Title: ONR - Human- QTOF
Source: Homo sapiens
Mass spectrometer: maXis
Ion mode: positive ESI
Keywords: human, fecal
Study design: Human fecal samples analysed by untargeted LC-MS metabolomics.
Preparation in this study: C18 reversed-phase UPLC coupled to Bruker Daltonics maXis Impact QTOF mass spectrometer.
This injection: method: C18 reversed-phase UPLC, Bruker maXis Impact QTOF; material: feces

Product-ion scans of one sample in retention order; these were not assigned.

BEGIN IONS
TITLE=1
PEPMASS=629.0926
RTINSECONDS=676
161.017 1
165.089 1
190.902 2
197.075 1
209.075 2
210.085 1
225.065 1
239.098 1
293.135 1
317.172 7
325.162 1
347.212 3
355.068 2
438.289 2
467.808 1
627.521 3
629.092 100
END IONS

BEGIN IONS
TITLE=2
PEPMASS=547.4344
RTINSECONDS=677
82.945 3
181.081 3
197.083 5
203.023 4
209.075 4
263.160 100
264.163 13
265.165 4
298.343 13
379.170 4
545.366 15
545.401 18
545.466 4
547.432 23
END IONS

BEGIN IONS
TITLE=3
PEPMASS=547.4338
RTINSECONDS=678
123.038 4
179.068 5
217.115 5
263.160 100
264.163 19
298.346 11
303.158 3
545.334 3
545.398 27
547.430 26
END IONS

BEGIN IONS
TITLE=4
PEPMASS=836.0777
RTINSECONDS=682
195.102 3
223.095 3
437.253 5
833.564 5
836.077 100
END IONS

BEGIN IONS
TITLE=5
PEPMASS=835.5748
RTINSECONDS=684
137.053 2
223.090 2
397.178 2
833.904 3
835.576 100
END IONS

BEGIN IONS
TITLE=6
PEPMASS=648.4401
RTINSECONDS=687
80.947 3
209.076 3
223.091 3
251.128 2
267.117 4
293.136 2
307.151 3
329.151 2
629.428 2
645.499 6
646.503 2
648.441 100
END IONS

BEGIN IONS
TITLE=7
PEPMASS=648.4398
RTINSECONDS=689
80.948 3
123.040 4
137.056 1
181.080 1
193.084 2
195.095 1
208.896 1
211.088 1
216.926 1
223.090 1
237.107 2
293.127 1
295.151 1
361.232 2
529.447 1
645.461 3
645.494 2
645.546 1
646.440 1
648.441 100
END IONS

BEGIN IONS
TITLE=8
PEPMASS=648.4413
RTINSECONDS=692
123.039 1
132.984 1
140.066 1
169.047 1
193.082 1
197.075 1
209.074 1
211.092 1
223.092 1
235.126 1
237.112 1
251.128 1
293.130 1
329.156 1
363.180 1
367.176 1
379.169 1
409.267 1
438.288 1
621.426 1
645.487 1
646.417 1
648.440 100
END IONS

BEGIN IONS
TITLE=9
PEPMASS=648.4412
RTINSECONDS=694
123.040 1
132.989 1
181.083 1
190.900 1
197.077 1
237.111 1
251.089 1
251.126 1
255.123 1
277.144 1
389.239 1
421.228 1
583.392 1
645.472 1
648.441 100
END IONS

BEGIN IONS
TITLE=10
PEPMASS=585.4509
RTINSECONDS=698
80.947 6
107.965 12
123.039 6
137.056 7
179.065 6
217.104 8
267.122 7
291.155 5
333.169 6
357.148 6
379.165 7
529.382 6
583.311 5
583.357 6
585.447 100
END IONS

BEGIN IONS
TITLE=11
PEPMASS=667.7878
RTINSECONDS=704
195.098 2
209.078 2
216.922 4
237.115 2
251.128 2
295.154 2
311.300 6
333.160 2
395.181 2
665.337 4
665.422 3
665.565 2
667.787 100
END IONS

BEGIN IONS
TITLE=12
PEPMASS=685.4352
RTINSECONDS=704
137.057 7
158.959 5
175.032 6
179.067 5
181.083 5
184.981 5
197.077 5
226.951 5
249.105 4
253.108 5
267.122 7
269.131 6
283.115 5
295.107 4
295.156 5
381.185 5
431.277 8
667.788 13
682.465 6
682.811 5
683.425 18
685.436 100
END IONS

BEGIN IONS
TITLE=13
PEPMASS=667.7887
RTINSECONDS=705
107.965 1
123.039 1
132.988 1
137.056 2
147.002 1
181.079 2
184.890 1
193.083 1
195.095 1
221.110 1
237.109 3
255.085 1
293.134 2
295.151 1
307.155 2
311.297 2
422.178 1
423.237 1
665.439 1
665.562 3
667.789 100
END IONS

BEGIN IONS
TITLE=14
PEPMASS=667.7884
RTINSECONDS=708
123.041 1
161.017 1
163.070 1
177.087 1
181.078 1
184.886 1
211.105 1
226.948 1
251.121 1
311.293 2
351.231 1
427.192 1
447.299 1
496.324 1
665.538 1
665.577 1
667.788 100
END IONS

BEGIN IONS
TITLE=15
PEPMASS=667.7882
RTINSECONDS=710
90.975 1
123.040 1
137.057 1
158.965 1
165.922 1
175.031 1
181.083 1
205.043 1
223.091 1
265.148 1
309.165 1
311.297 1
342.219 1
349.197 1
355.176 1
357.150 1
389.248 1
437.793 1
505.335 1
665.567 1
667.787 100
END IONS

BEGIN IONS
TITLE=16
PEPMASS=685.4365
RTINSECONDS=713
80.946 1
107.966 1
123.039 1
137.057 1
165.087 1
181.080 1
209.078 1
211.088 1
223.094 1
235.124 1
237.109 1
251.124 1
261.069 1
323.149 1
325.162 1
383.170 1
431.278 1
667.450 3
667.793 3
668.115 1
683.437 1
685.436 100
END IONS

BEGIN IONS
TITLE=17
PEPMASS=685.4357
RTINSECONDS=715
667.792 1
685.436 100
END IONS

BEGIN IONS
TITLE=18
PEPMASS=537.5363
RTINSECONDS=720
281.293 17
282.278 100
283.281 22
299.305 21
300.308 6
537.535 4
END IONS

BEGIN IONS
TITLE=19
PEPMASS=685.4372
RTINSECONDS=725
90.970 1
123.042 3
181.084 1
193.083 2
205.085 1
209.075 1
216.921 3
218.914 1
226.947 2
237.108 1
253.138 1
365.162 1
559.520 4
682.335 1
683.344 2
683.435 2
685.435 100
END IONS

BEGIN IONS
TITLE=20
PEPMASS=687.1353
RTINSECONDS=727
685.436 53
687.136 100
END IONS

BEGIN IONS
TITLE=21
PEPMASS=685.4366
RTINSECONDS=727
90.975 4
123.040 3
158.963 2
179.070 2
181.081 2
206.889 1
226.948 2
237.110 2
247.130 1
253.101 2
277.134 1
293.135 1
321.160 1
389.254 2
401.102 1
409.222 2
559.521 3
672.316 1
683.318 1
683.460 2
683.530 2
685.437 100
END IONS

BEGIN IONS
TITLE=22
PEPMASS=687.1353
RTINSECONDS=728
237.108 1
685.436 46
687.134 100
END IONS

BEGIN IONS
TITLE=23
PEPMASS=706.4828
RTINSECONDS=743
158.961 4
181.081 2
197.075 4
209.071 2
211.092 2
279.128 2
421.231 2
551.318 2
607.393 3
686.792 3
687.128 5
687.467 2
687.805 2
706.482 100
END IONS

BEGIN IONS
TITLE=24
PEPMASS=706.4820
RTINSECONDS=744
107.964 2
123.039 1
129.986 2
132.988 1
137.055 2
158.964 2
163.070 1
175.032 2
193.083 1
226.950 2
283.132 1
295.149 2
365.154 1
407.206 1
686.806 4
703.500 1
704.531 1
706.483 100
END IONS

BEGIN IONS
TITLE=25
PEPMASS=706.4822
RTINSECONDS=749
107.965 1
123.039 1
184.886 1
195.098 1
216.920 1
226.952 1
237.112 1
243.940 1
288.155 1
293.138 1
325.152 1
359.169 1
409.773 1
496.333 1
687.485 1
706.482 100
END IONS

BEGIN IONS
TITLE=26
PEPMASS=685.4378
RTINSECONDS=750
123.039 3
137.054 3
158.963 5
193.082 6
209.077 4
226.950 5
253.100 3
325.165 3
383.208 3
683.353 5
683.432 11
683.561 3
685.436 100
END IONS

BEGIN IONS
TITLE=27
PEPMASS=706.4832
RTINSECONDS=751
193.079 1
205.042 1
209.074 1
237.110 1
243.931 1
295.149 1
311.143 1
333.167 1
389.254 1
505.343 1
607.391 1
703.416 1
706.483 100
END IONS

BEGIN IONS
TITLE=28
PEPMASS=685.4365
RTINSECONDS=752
90.974 3
123.039 7
132.984 3
137.055 4
158.963 5
162.998 5
181.085 3
209.078 5
215.025 3
216.921 3
224.095 3
226.949 7
235.127 3
251.128 3
253.100 3
339.142 3
375.247 3
683.330 4
683.431 3
683.503 3
683.636 5
685.439 100
END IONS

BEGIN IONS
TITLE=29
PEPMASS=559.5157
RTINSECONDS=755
90.974 7
123.040 11
129.985 3
158.963 6
179.067 3
195.095 6
216.917 3
218.918 2
226.956 3
237.112 3
251.126 3
253.142 3
295.147 3
357.171 3
557.433 4
557.490 3
559.517 100
END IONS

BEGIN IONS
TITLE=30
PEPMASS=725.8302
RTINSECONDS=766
90.975 3
123.042 3
158.963 3
195.092 3
197.078 3
209.081 4
216.921 6
226.950 3
237.110 4
267.125 3
285.026 3
286.991 3
319.230 2
329.155 3
685.437 43
686.439 24
706.150 9
706.487 8
706.820 6
723.458 2
725.830 100
END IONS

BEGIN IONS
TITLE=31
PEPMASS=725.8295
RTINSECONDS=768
123.040 3
137.055 2
158.963 3
175.032 2
191.064 2
205.081 2
209.078 2
216.916 2
226.949 2
321.128 2
329.145 2
353.151 2
421.235 2
441.250 2
685.437 33
686.434 12
687.448 4
706.150 5
706.476 3
706.821 3
725.831 100
END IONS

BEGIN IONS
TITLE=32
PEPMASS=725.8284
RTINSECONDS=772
132.984 1
158.965 2
226.950 2
237.108 1
325.155 1
369.186 1
421.232 1
685.437 16
686.440 6
687.434 1
706.158 1
706.478 1
723.450 1
724.285 1
725.830 100
END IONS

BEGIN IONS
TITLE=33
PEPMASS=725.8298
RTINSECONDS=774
90.975 1
107.966 1
123.041 2
137.055 1
158.962 1
161.017 1
197.074 1
226.952 2
271.117 1
329.155 1
355.175 1
438.289 2
438.791 1
685.435 13
686.439 6
687.442 1
688.454 1
723.381 1
723.426 1
725.830 100
END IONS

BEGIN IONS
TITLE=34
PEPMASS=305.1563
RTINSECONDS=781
167.992 5
303.139 11
305.156 100
END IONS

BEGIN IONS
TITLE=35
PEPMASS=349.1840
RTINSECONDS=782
291.154 6
293.135 11
293.173 6
294.132 5
347.167 23
349.184 100
END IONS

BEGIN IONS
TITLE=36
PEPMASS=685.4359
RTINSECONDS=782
107.962 5
161.015 4
179.066 7
184.888 5
195.101 5
216.920 6
217.106 5
226.947 13
237.107 6
268.125 5
311.142 5
312.308 6
349.193 5
662.109 4
683.437 7
685.436 100
END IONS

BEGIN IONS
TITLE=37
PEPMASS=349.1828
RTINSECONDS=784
95.086 5
107.964 4
291.154 4
293.138 4
347.170 16
349.183 100
END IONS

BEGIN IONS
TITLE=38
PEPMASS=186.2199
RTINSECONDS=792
84.944 5
98.960 28
99.967 3
100.956 10
114.955 11
115.961 5
116.971 100
117.976 9
118.966 37
119.972 4
120.964 4
126.966 43
127.972 3
128.961 16
130.951 5
148.960 12
150.956 4
END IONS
